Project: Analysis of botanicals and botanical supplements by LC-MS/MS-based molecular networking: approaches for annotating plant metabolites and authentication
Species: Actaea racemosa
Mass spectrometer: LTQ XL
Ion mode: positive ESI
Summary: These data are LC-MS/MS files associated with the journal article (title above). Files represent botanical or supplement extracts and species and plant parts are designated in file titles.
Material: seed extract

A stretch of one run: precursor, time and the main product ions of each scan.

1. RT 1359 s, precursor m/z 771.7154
70-100%: [753.702]
30-70%: [727.636]
10-30%: [709.664]
0-10%: [535.467	553.662	649.716	667.618	685.546	711.632]

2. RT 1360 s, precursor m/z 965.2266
70-100%: [941.836]
30-70%: [828.713	849.671	896.588	907.041	919.296	920.624	921.568	930.779	934.070	947.013	947.701	950.153	951.323]

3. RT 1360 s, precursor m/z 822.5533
70-100%: [791.948	804.564	808.168	810.860	813.829]
30-70%: [769.562	770.612	771.530	778.293	779.651	792.926	800.135	800.853	813.103]

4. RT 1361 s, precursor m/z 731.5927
70-100%: [671.658]
30-70%: [435.427	653.566]
10-30%: [381.471	399.356	417.512	617.586	687.646	713.595]
0-10%: [345.418	477.531	495.448	513.521	645.640]

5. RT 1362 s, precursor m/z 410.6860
70-100%: [342.987]
30-70%: [216.844	392.428]
10-30%: [285.108	299.222	352.237	364.416	365.951	379.715]
0-10%: [221.166	268.295	274.837	334.357	381.142]

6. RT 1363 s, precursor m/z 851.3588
70-100%: [807.454]
10-30%: [667.630	765.442]
0-10%: [689.654	725.594	747.488	749.627	791.253	791.900	833.475]

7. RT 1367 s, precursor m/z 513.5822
70-100%: [453.427]
30-70%: [435.455	495.406]
10-30%: [417.465]
0-10%: [259.155	361.413	379.433	381.393	399.425	477.573]

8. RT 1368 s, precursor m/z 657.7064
70-100%: [527.485]
30-70%: [525.543	526.427	627.693	642.497]
10-30%: [493.509	506.752	524.547	639.548]
0-10%: [505.579	508.545	528.597	625.601	626.825]

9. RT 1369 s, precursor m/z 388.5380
70-100%: [269.224	273.083	318.303	347.424	371.223]
30-70%: [204.014	213.035	251.027	262.854	270.047	283.257	352.262	357.148]
10-30%: [193.092]

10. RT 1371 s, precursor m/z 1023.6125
70-100%: [977.738]
30-70%: [867.698	1005.796]
10-30%: [713.602	715.516	785.524	825.651	849.694	855.708	879.744	895.676	907.768	935.689	937.805]

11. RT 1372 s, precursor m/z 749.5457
70-100%: [667.666	732.586]
30-70%: [671.578	731.686]
10-30%: [417.693	435.411	592.673	617.660	653.311	691.389	697.492	720.003	729.992	734.895]

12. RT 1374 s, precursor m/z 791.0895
70-100%: [705.589	747.421]
30-70%: [665.576	746.737]
10-30%: [597.392	607.391	704.934	728.510	745.970	767.777	772.682	773.668	779.892	781.715]

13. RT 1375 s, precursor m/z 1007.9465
70-100%: [989.779]
30-70%: [713.583	881.740	921.771	937.734	961.801]
10-30%: [697.576	845.759	851.659	879.659	880.672	897.770	909.914	919.689]

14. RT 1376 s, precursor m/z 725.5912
70-100%: [707.667]
10-30%: [665.626	666.664	667.781	681.635]
0-10%: [546.660	627.584	647.694	676.244	686.303	689.522	706.032	710.391	719.586]

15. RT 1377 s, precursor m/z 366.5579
70-100%: [349.221]
30-70%: [243.238	296.173	309.253]
10-30%: [264.971	267.308	268.150	282.920	305.282	306.289	320.317	324.239	330.286]
0-10%: [334.259]

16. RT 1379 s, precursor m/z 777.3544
70-100%: [709.639]
30-70%: [593.690	717.643]
10-30%: [718.712	757.772]
0-10%: [594.626	651.323	673.618	719.677	731.660	754.074	758.603	763.064	765.540]

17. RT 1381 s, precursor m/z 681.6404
70-100%: [663.638]
30-70%: [556.706	621.691	623.717]
10-30%: [493.540	574.863	622.912	645.938]
0-10%: [429.387	565.672	637.649	645.279	661.807	664.699]

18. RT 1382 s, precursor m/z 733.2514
70-100%: [646.614	665.731	714.657	715.662]
30-70%: [617.371	647.675	664.815	672.702	688.685]
10-30%: [554.574	675.741	697.568	701.547	722.027]

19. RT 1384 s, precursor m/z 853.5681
70-100%: [809.588]
30-70%: [575.366	681.632]
10-30%: [549.411	705.643	749.573	765.490	793.634]
0-10%: [519.549	667.671	691.564	767.538	822.155	835.779]

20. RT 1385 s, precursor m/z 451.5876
70-100%: [433.424]
10-30%: [379.440	405.392	415.420]
0-10%: [293.324	307.344	309.326	319.357	323.278	325.387	363.434	381.318	397.481	423.406]

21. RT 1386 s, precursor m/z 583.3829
70-100%: [433.452]
10-30%: [415.490	423.443	555.489	565.464]
0-10%: [291.288	327.307	335.335	361.433	387.326	450.422	525.432	547.743	551.534]

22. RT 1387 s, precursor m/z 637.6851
70-100%: [579.572]
30-70%: [519.433	618.069	619.481	637.683]
10-30%: [250.223	545.655	577.504	578.725	580.381	608.661	620.606]
0-10%: [240.217	513.751]

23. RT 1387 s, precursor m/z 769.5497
70-100%: [551.531]
30-70%: [725.590	751.606]
10-30%: [491.475	665.583	707.704	709.513]
0-10%: [533.581]

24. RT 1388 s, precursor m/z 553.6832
70-100%: [395.357]
30-70%: [493.497	535.558]
10-30%: [396.355]
0-10%: [494.554	536.609]

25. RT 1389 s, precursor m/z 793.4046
70-100%: [707.580]
30-70%: [667.579	749.428]
0-10%: [706.964	733.691]

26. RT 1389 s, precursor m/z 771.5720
70-100%: [727.586	753.597]
30-70%: [709.630]
0-10%: [667.639]

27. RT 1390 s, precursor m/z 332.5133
70-100%: [240.246]
30-70%: [212.194]
10-30%: [118.914]

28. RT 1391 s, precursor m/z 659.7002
70-100%: [529.466	534.708]
30-70%: [527.471	528.479	641.665]
10-30%: [507.533	508.421	509.606	530.538	627.609	628.541]
0-10%: [520.733	629.625	651.843]

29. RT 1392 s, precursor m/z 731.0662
70-100%: [671.583]
10-30%: [453.509	494.501	655.650	670.395	672.528	686.737	687.778	701.740	711.719	712.717	713.718	716.253]
0-10%: [686.105]

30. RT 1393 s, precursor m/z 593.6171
70-100%: [535.667]
30-70%: [533.531	574.125	575.583]
10-30%: [536.637	579.163]
0-10%: [421.352	493.469	534.617	547.701	549.365	557.295	561.754	565.190]
